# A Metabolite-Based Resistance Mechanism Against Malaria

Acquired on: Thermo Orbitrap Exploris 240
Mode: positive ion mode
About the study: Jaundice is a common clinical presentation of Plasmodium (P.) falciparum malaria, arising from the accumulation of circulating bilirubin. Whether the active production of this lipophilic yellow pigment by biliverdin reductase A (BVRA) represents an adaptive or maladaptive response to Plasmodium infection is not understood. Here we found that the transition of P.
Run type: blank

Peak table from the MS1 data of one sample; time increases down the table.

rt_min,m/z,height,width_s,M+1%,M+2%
0.01,74.0963,4.0e6,1,-,-
0.04,167.1540,2.8e5,3,-,-
0.06,74.0962,5.5e6,3,-,-
0.41,194.1171,2.0e5,47,-,-
0.55,60.0442,6.6e5,28,-,-
0.62,74.0963,1.3e6,6,-,-
0.70,74.0962,1.6e6,9,-,-
0.72,708.5098,1.7e6,5,46,12
0.72,680.4786,6.8e5,5,45,12
0.72,663.4520,3.7e5,5,49,11
0.72,554.1747,3.1e5,5,42,25
0.72,628.1933,2.8e5,5,51,31
0.72,702.2119,1.8e5,4,64,47
0.72,721.5050,1.3e5,6,41,-
0.72,707.4894,1.2e5,5,-,-
0.72,776.2303,9.0e4,4,-,-
0.72,777.2308,8.2e4,4,62,-
0.73,448.2896,1.2e6,5,24,3
0.73,403.2318,1.2e6,5,25,-
0.73,647.4573,9.1e5,6,46,10
0.73,425.2137,7.0e5,5,20,-
0.73,441.1876,1.9e5,5,-,-
0.73,750.4051,9.7e4,6,53,50
0.73,371.1004,9.5e4,5,-,-
0.73,463.1297,9.1e4,5,-,-
0.73,329.1588,8.8e4,6,-,-
0.73,480.1562,8.7e4,5,-,-
0.75,350.3258,3.9e6,6,20,2
0.75,333.2993,1.1e6,5,20,-
0.75,378.3570,9.5e5,5,24,-
0.75,424.3625,2.5e5,7,22,-
0.75,406.2791,1.7e5,6,-,-
0.75,556.4406,1.5e5,6,29,-
0.75,360.1740,1.2e5,5,-,-
0.75,600.4667,1.1e5,7,38,-
0.75,361.2214,1.1e5,4,-,-
0.75,267.1714,9.9e4,6,-,-
0.75,644.4928,8.5e4,6,35,-
0.75,383.2033,8.3e4,4,-,-
0.75,406.2426,8.2e4,6,-,-
0.75,688.5190,7.6e4,6,-,-
0.75,363.3098,6.6e4,6,-,-
0.75,377.3253,6.5e4,5,-,-
0.76,336.3102,8.1e5,6,21,-
0.76,394.3520,4.4e5,6,22,-
0.76,319.2837,3.2e5,6,18,-
0.76,380.3363,3.0e5,7,19,-
0.76,308.2790,2.9e5,5,14,-
0.76,364.3414,2.9e5,7,19,-
0.76,322.2946,2.0e5,5,15,-
0.76,468.3885,1.9e5,6,25,-
0.76,512.4146,1.7e5,7,30,-
0.76,289.2732,1.6e5,6,-,-
0.76,291.2525,1.6e5,5,-,-
0.76,306.2997,1.6e5,6,-,-
0.76,305.2680,1.5e5,5,-,-
0.76,378.2115,1.5e5,6,-,-
0.76,273.2208,9.5e4,5,-,-
0.76,355.2812,8.8e4,6,-,-
0.76,364.1959,8.7e4,5,-,-
0.76,484.3471,8.2e4,6,-,-
0.76,311.2550,7.2e4,4,-,-
0.76,348.3101,7.0e4,6,-,-
0.76,392.2271,6.5e4,8,-,-
0.78,460.2685,3.5e6,5,26,4
0.78,432.2372,2.6e6,5,26,3
0.78,415.2108,1.5e6,5,23,3
0.78,60.0442,7.5e5,18,-,-
0.78,486.2646,3.1e5,5,29,-
0.78,500.3784,2.9e5,5,24,-
0.78,473.2636,2.7e5,5,27,-
0.78,459.2480,1.7e5,5,46,-
0.78,277.2005,1.6e5,5,-,-
0.78,458.2333,1.3e5,5,-,-
0.78,171.1376,1.1e5,5,-,-
0.78,453.1665,1.1e5,5,-,-
0.78,558.4201,8.7e4,5,-,-
0.78,437.1926,8.1e4,5,-,-
0.78,352.3053,7.3e4,6,-,-
0.78,485.2684,7.3e4,5,-,-
0.78,426.3054,6.8e4,7,-,-
0.78,284.9606,6.7e4,5,-,-
0.79,442.3366,6.8e5,5,23,-
0.79,294.2270,2.1e5,6,-,-
0.79,322.2582,1.5e5,6,-,-
0.79,382.2792,1.2e5,5,28,-
0.79,293.1953,1.0e5,5,-,-
0.79,368.2636,9.2e4,6,-,-
0.79,216.1590,8.2e4,5,-,-
0.79,172.1692,7.3e4,4,-,-
0.79,272.1430,7.1e4,5,-,-
0.81,384.2949,1.3e6,5,17,-
0.81,367.2683,3.2e5,5,16,-
0.81,404.2060,1.5e5,6,26,-
0.81,310.2218,8.3e4,10,-,-
0.81,360.2011,7.1e4,5,-,-
0.82,74.0962,1.9e6,9,-,-
0.82,80.0493,4.5e5,7,-,-
0.82,182.1535,3.2e5,4,-,-
0.82,82.0649,1.9e5,9,-,-
